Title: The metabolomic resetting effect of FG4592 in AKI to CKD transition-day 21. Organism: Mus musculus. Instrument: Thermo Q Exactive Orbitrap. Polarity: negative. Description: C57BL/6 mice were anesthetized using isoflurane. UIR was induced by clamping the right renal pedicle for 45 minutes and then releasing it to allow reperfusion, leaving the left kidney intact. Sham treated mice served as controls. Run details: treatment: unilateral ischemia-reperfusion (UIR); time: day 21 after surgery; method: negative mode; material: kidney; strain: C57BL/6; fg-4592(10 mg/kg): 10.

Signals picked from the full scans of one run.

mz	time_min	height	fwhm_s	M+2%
166.017	5.99	3.6e4	35	-
233.012	6.00	7.6e5	4	5
134.864	6.00	5.2e4	5	-
253.069	6.00	3.8e4	3	-
311.939	6.00	1.1e5	4	-
132.866	6.00	8.8e4	5	-
359.099	6.00	7.8e4	4	-
229.155	6.00	5.5e4	4	-
366.120	6.00	4.2e4	4	-
315.933	6.00	3.9e4	4	-
320.118	6.00	3.9e4	7	-
252.088	6.01	3.4e5	4	-
313.936	6.01	1.0e5	5	-
158.977	6.02	4.6e5	7	-
436.122	6.02	6.2e4	4	-
409.102	6.02	4.7e4	3	-
387.141	6.02	4.4e4	4	-
344.183	6.03	6.5e4	4	-
247.028	6.03	4.6e4	4	-
293.115	6.04	2.6e5	4	-
222.077	6.04	1.9e5	4	-
345.109	6.04	5.7e4	7	-
244.028	6.04	3.6e4	4	-
946.201	6.04	3.5e4	3	-
201.112	6.05	4.3e5	5	-
271.076	6.05	2.0e5	4	15
218.049	6.05	1.1e5	14	-
216.123	6.05	7.5e4	5	-
116.070	6.06	5.3e5	11	-
261.008	6.06	2.2e5	5	-
369.134	6.06	4.5e4	5	-
227.013	6.06	3.6e4	3	-
806.134	6.07	6.4e4	4	-
87.130	6.07	5.7e4	3	-
153.021	6.07	5.1e4	5	-
387.167	6.07	3.7e4	4	-
217.017	6.08	6.1e5	5	5
909.936	6.08	4.5e4	4	-
208.061	6.09	5.9e5	5	-
134.893	6.09	4.8e5	5	-
